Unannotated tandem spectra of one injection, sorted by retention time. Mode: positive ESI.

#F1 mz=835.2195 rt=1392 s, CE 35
318.036 39
332.971 63
334.034 67
335.211 53
340.031 54
696.783 100
739.001 50
752.836 82
799.133 38
802.684 57
803.523 58
811.555 57
817.267 82
820.382 80

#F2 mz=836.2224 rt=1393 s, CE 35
342.029 33
552.170 44
674.260 89
695.629 29
696.746 66
719.480 41
739.512 51
744.560 52
753.419 41
788.898 49
802.503 33
803.264 57
810.748 100
818.060 29

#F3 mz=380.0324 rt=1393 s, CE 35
310.010 7
310.995 23
311.983 100

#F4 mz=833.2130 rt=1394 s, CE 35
316.978 7
318.071 20
321.014 6
333.076 100
339.101 44
375.215 6
477.190 5
494.978 24
670.701 4
736.402 4
814.506 3

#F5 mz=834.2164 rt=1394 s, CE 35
317.107 4
318.159 10
321.174 4
333.002 100
334.311 4
339.024 49
375.085 8
477.077 5
495.070 24
670.940 7
695.767 4
752.415 4
801.276 4
802.426 9

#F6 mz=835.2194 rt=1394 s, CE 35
334.023 9
681.606 10
682.372 14
696.051 62
738.509 11
743.474 13
752.517 49
754.098 9
790.886 7
793.777 17
794.493 18
802.765 100
816.946 29
822.074 8

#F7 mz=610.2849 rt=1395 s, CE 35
195.078 17
236.126 9
365.237 16
366.300 5
368.125 10
397.194 99
398.226 25
434.317 3
436.019 15
437.153 3
448.170 100
449.214 25
577.194 26
578.272 9

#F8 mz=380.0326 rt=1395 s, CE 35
310.194 12
311.120 34
311.951 100

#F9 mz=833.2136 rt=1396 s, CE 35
317.062 5
318.053 13
321.043 6
333.088 100
339.074 40
375.199 8
477.138 5
495.232 14
653.133 6
712.188 4
757.935 3
812.856 3
814.617 4

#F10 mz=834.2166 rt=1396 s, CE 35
308.187 12
333.180 33
334.089 31
376.196 12
494.993 13
695.793 45
743.939 15
752.497 40
793.155 12
794.018 40
802.629 100
808.225 14
809.581 12
816.023 26

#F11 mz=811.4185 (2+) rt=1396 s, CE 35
665.823 11
666.470 13
680.027 61
681.012 10
722.616 16
736.558 100
737.429 11
788.110 14
793.458 9
1065.375 7
1164.453 19
1165.476 13
1221.429 8
1222.408 7

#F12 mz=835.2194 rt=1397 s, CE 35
316.223 13
672.915 14
674.479 12
681.928 17
696.045 100
738.816 18
752.414 62
753.253 61
780.235 17
793.819 54
800.440 33
802.159 18
802.914 50
816.643 36

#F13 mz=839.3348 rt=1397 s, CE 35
494.119 6
627.192 36
645.326 5
658.192 6
659.095 42
663.200 7
765.445 5
788.676 21
789.335 7
802.201 11
806.367 7
807.003 15
820.000 8
821.087 100

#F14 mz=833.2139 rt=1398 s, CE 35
317.346 10
318.192 23
321.020 6
333.055 100
339.142 58
355.001 5
374.849 6
495.220 12
669.214 5
670.676 4
744.675 4
789.401 4
809.863 7
814.719 4

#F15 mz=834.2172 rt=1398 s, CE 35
248.911 22
332.966 58
334.292 16
338.997 35
695.977 100
702.584 21
751.553 24
752.418 55
779.923 17
793.181 59
794.041 44
802.310 39
803.452 18
815.494 26

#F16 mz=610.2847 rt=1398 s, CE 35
174.227 4
195.130 17
236.181 8
365.243 13
366.229 5
368.220 12
397.240 100
398.227 26
436.169 12
448.140 99
449.159 24
577.190 24
578.188 9

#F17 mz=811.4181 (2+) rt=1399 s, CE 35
666.071 22
680.067 69
680.886 16
722.287 9
723.028 15
736.556 100
737.432 26
788.095 17
793.098 8
1065.393 8
1164.410 20
1165.449 17
1221.466 11
1222.509 11

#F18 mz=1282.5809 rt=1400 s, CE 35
389.475 62
781.718 37
876.313 11
967.074 25
994.904 11
1150.488 100
1178.916 50

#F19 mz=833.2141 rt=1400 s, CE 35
281.110 15
317.236 14
318.140 27
333.022 100
339.158 51
355.254 19
467.239 10
477.041 22
495.070 29
730.610 15
749.456 11
777.524 23
809.858 47
814.638 10

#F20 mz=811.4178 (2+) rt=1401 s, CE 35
666.083 24
680.037 71
680.918 18
722.637 22
728.102 8
736.572 100
737.335 20
788.102 14
788.922 8
793.170 7
1164.495 17
1165.462 22
1221.479 8
1222.557 9

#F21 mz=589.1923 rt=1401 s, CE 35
311.059 68
323.239 44
357.135 38
366.257 46
391.173 44
395.377 42
397.082 54
418.776 27
488.147 62
529.394 66
541.005 100
553.018 61
571.269 81
579.945 85

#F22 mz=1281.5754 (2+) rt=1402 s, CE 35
1216.141 46
1223.748 57
1468.578 100
1508.214 41

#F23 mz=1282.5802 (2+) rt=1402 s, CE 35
741.176 100
873.154 99
918.435 85
1984.781 40

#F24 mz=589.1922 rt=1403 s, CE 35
308.807 33
336.071 41
340.210 40
348.190 29
353.301 30
364.683 35
408.307 31
442.665 24
455.877 38
464.238 53
490.118 61
523.083 34
541.240 100
558.990 33

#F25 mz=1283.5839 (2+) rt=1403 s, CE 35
549.276 10
911.852 64
1193.779 8
1195.886 74
1229.657 37
1671.384 100
1716.628 18
1970.539 10

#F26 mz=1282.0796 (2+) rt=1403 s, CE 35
1198.956 100
1393.644 88
1553.365 34
1942.704 91

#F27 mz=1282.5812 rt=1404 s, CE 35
545.357 56
1088.186 25
1102.713 100
1158.012 42

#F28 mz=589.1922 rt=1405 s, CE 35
193.900 23
295.233 20
311.039 32
323.086 100
335.348 41
372.968 36
377.096 25
401.065 64
415.152 26
523.126 31
541.417 27
557.196 27
559.051 73
571.154 26

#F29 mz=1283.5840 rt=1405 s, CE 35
417.294 65
727.107 41
779.243 31
1139.870 100
1265.234 63

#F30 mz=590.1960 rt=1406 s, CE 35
260.108 36
291.007 25
311.055 23
329.088 41
371.170 59
379.142 39
384.167 35
423.471 40
461.257 31
523.926 34
544.490 29
559.969 100
571.032 45
571.881 53

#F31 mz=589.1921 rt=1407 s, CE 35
323.166 94
333.391 14
371.057 32
399.317 55
419.323 18
459.050 13
460.035 22
468.019 25
486.993 21
504.925 11
515.834 17
535.310 21
559.298 100
571.193 14

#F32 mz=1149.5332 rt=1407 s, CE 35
1045.445 100

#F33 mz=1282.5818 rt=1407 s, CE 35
888.220 100
1036.397 71

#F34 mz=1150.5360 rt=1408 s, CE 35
685.059 100
892.207 65
969.329 54
1132.211 31

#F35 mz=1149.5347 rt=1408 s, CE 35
757.660 99
766.173 100

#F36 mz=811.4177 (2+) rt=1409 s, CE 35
666.141 21
679.761 38
680.557 43
722.641 18
727.645 7
736.571 100
737.473 16
788.067 15
792.983 7
1065.363 10
1164.427 21
1165.439 16
1221.437 9
1222.423 6

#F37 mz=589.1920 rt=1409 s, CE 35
367.234 44
381.251 41
389.198 35
412.088 70
431.356 34
472.420 42
487.340 48
489.280 46
507.563 51
530.077 34
536.058 37
547.512 42
558.913 70
571.227 100

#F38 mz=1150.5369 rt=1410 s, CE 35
523.395 12
659.070 39
744.264 10
810.964 100
899.463 34

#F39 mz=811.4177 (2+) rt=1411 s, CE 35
665.752 19
666.420 26
679.998 100
680.906 20
722.364 12
723.002 20
736.298 86
736.942 88
788.037 26
793.090 12
1065.450 13
1164.467 29
1165.473 28
1221.403 16

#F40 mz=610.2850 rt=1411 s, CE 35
174.068 3
195.089 18
224.161 3
236.186 9
365.211 13
366.251 5
368.104 11
397.217 95
398.210 25
436.165 12
448.167 100
449.268 24
577.207 24
578.279 9

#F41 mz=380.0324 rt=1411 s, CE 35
309.993 9
311.103 41
311.916 100

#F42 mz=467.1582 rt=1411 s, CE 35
258.931 9
269.059 9
305.227 100
320.870 7
377.456 10
386.239 17
394.302 8
424.468 8
430.278 13
431.165 23
432.027 8
449.100 23
449.915 25
451.197 15

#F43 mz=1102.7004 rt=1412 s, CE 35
485.154 18
486.203 19
487.220 9
536.217 5
607.213 7
608.229 8
647.208 23
648.298 25
665.239 70
666.310 100
892.455 6
893.360 7
1044.339 27
1084.530 42

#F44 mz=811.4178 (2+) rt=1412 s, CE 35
666.026 26
679.694 32
680.427 45
722.565 17
736.537 100
737.419 16
788.045 20
793.406 8
1065.421 11
1066.418 8
1164.459 19
1165.484 16
1221.465 8
1222.571 9

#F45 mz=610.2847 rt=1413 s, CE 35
195.121 18
224.154 4
236.191 10
365.229 15
366.316 6
368.186 10
397.220 92
398.288 23
434.275 3
436.092 15
448.143 100
449.163 26
577.178 21
578.220 8

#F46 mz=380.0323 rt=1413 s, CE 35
310.086 8
311.189 34
311.915 100

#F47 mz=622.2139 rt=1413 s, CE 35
177.121 14
371.210 3
374.078 100
445.927 3

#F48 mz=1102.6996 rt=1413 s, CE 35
339.216 8
485.320 11
486.233 22
607.184 9
608.278 14
647.359 22
648.349 31
665.271 89
666.322 100
893.167 8
971.406 9
1043.685 10
1044.347 28
1084.552 42

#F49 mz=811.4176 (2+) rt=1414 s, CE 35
666.119 39
680.054 99
680.912 21
722.344 16
723.045 21
736.235 60
736.960 100
788.146 25
1065.419 14
1066.423 11
1164.491 30
1165.455 24
1221.514 14
1222.503 13

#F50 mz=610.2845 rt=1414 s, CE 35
195.075 17
224.139 3
236.189 8
365.229 11
366.208 5
368.141 12
397.205 100
398.192 23
436.161 11
448.140 89
449.174 24
577.183 23
578.191 9
592.358 3

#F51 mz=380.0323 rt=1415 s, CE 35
310.167 7
311.022 22
311.941 100

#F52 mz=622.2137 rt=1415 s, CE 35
177.170 24
374.044 100
446.425 3
604.158 3

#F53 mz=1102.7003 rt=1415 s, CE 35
339.153 9
485.433 22
486.193 25
487.124 5
607.246 6
608.230 11
647.164 25
648.267 26
665.218 80
666.231 100
892.295 9
893.362 8
1044.234 33
1084.421 34

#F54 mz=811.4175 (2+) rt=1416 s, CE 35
666.113 24
679.754 32
680.412 44
722.336 8
723.065 12
736.572 100
737.446 18
788.065 14
793.532 9
1065.425 9
1164.438 18
1165.446 14
1221.475 10
1222.565 8

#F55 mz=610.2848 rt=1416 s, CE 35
195.122 18
224.126 3
236.188 9
365.191 13
366.234 5
368.171 11
397.213 99
398.218 25
436.072 14
448.188 100
449.180 25
577.207 23
578.291 10
592.208 4

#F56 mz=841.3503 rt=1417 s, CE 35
347.184 5
464.170 13
490.192 12
507.993 7
522.133 17
611.166 6
629.131 6
643.174 4
647.134 50
652.117 5
679.077 100
773.237 9
791.222 6
809.219 29

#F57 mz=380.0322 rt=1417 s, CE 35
310.054 10
311.157 43
312.012 100

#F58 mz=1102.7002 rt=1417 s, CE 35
339.082 10
485.262 18
486.241 18
487.091 8
607.215 11
608.321 14
647.237 15
648.319 28
665.238 82
666.173 100
893.302 13
1044.419 26
1083.741 8
1084.475 29

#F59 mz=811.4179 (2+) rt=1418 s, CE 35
666.097 28
679.721 33
680.441 48
722.617 21
727.712 8
736.555 100
737.471 17
788.101 15
792.980 7
1065.379 7
1164.441 17
1165.433 14
1221.461 11
1222.495 9

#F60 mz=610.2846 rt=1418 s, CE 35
195.127 17
236.114 10
365.185 12
366.226 5
368.090 10
397.188 100
398.173 24
436.273 12
448.194 99
449.208 25
577.241 23
578.231 9

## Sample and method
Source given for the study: Spinacia oleracea
Mass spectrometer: LTQ-FT (Thermo Fisher Scientific)
This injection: treatment: no film; cultivar: Nihon; tissue: leaf; organism: Spinacia oleracea
